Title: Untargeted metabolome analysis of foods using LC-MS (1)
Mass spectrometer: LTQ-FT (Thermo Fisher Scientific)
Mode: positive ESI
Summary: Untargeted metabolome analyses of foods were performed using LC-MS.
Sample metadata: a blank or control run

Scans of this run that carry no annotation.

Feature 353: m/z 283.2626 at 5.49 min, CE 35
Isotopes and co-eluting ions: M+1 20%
# STRONG (>40%)
265.270	241.990
# MEDIUM (10-40%)
247.255	177.086
# WEAK (<10%)
253.277	213.201	198.991	166.994	163.212	154.908	135.011	133.028	107.015	97.089

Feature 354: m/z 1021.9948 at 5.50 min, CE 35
# STRONG (>40%)
890.169
# MEDIUM (10-40%)
891.314	790.221	779.500	778.079
# WEAK (<10%)
993.549	799.033	757.391	666.028	659.386	646.129	566.292	433.995

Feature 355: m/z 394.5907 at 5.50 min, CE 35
# STRONG (>40%)
376.070	353.414
# MEDIUM (10-40%)
377.325	336.806	334.996	326.876	284.048	282.116	279.779	234.000
# WEAK (<10%)
379.940	354.098	153.128

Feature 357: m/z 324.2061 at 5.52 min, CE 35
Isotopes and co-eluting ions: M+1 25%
# STRONG (>40%)
268.158
# WEAK (<10%)
212.122

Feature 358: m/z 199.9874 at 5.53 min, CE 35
# STRONG (>40%)
158.871

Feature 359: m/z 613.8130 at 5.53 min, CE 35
# STRONG (>40%)
606.196	579.137	575.892	567.788	485.292	355.986
# MEDIUM (10-40%)
597.033	357.374

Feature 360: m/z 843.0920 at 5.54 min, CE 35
# STRONG (>40%)
796.885	675.020	451.230	400.666
# MEDIUM (10-40%)
511.661

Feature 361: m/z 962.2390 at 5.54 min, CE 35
# STRONG (>40%)
953.736

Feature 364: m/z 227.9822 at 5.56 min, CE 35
# STRONG (>40%)
186.925

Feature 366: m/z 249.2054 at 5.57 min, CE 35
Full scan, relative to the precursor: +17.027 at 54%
# STRONG (>40%)
172.917
# WEAK (<10%)
231.007	203.097	192.793	175.010	116.921

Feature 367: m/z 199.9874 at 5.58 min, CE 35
# STRONG (>40%)
158.912

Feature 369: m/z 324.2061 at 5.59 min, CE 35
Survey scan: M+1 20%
# STRONG (>40%)
268.212
# WEAK (<10%)
212.081

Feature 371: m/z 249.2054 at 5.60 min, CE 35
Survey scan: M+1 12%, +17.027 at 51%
# STRONG (>40%)
173.002
# MEDIUM (10-40%)
231.019	174.882	117.112
# WEAK (<10%)
208.889	202.930	191.154	179.204	149.987

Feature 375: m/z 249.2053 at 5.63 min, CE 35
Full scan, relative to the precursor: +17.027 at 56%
# STRONG (>40%)
172.972
# MEDIUM (10-40%)
114.841
# WEAK (<10%)
231.016	212.895	207.209	189.119	174.975	135.004

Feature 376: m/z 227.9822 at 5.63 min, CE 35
# STRONG (>40%)
186.946

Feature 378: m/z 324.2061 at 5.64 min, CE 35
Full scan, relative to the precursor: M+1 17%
# STRONG (>40%)
269.254
# MEDIUM (10-40%)
268.190
# WEAK (<10%)
213.111

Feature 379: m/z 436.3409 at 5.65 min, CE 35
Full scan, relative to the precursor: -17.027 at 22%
# STRONG (>40%)
391.079
# WEAK (<10%)
395.241	392.893	317.060	310.358	278.918

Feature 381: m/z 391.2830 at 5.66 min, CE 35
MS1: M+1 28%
# STRONG (>40%)
279.865	148.946
# MEDIUM (10-40%)
357.387	261.950	261.046	167.072	150.048
# WEAK (<10%)
382.828	375.338	350.717	346.149

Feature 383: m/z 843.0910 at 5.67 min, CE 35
# STRONG (>40%)
796.858

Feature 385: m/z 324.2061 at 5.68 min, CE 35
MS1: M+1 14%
# STRONG (>40%)
269.249
# MEDIUM (10-40%)
268.184

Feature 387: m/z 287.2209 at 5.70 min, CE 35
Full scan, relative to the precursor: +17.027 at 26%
# STRONG (>40%)
269.267	199.167
# MEDIUM (10-40%)
271.110	269.873	258.715	251.317	241.997	231.205	225.061	189.060	186.981	175.209

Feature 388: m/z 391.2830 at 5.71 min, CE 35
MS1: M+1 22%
# STRONG (>40%)
279.827	260.759	167.012	149.919	149.008
# MEDIUM (10-40%)
263.046	167.952	122.099
# WEAK (<10%)
372.349	278.758

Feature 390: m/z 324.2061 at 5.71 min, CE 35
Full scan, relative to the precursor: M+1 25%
# STRONG (>40%)
269.195
# MEDIUM (10-40%)
268.334
# WEAK (<10%)
307.322	213.076

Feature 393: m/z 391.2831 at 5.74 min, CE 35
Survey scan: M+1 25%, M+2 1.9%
# STRONG (>40%)
148.976
# MEDIUM (10-40%)
351.140
# WEAK (<10%)
373.892	280.078	260.070

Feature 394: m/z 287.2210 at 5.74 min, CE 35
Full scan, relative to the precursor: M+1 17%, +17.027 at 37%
# STRONG (>40%)
269.033	246.129
# MEDIUM (10-40%)
264.073	255.004	251.286	248.938	243.867	243.016	230.951	227.130	225.000	199.082	187.998	187.055	177.053	171.128	160.907
# WEAK (<10%)
269.873	241.906	228.163	209.167	179.070

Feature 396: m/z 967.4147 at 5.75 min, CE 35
# STRONG (>40%)
777.474

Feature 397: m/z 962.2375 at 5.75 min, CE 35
# STRONG (>40%)
913.998	904.398	722.650
# MEDIUM (10-40%)
955.042

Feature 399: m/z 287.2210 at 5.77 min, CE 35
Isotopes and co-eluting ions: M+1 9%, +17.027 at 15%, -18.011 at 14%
# STRONG (>40%)
269.253	245.870	199.053
# MEDIUM (10-40%)
270.301	256.316	227.192	224.752	187.216
# WEAK (<10%)
263.187	259.129	246.983	243.170	241.088	223.068	217.069	203.074	196.226	192.917	192.226	175.080	170.992	125.157

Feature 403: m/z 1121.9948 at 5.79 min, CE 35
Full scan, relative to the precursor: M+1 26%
# STRONG (>40%)
990.121
# MEDIUM (10-40%)
991.208	891.077	890.191	878.013	766.134
# WEAK (<10%)
1091.193	969.911	879.307	857.916	790.147	779.137	778.146	767.090	746.320	743.226	565.738	546.276

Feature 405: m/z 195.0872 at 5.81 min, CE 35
# STRONG (>40%)
137.964
# WEAK (<10%)
176.995	175.074	163.151	153.918	151.117	132.996	88.902
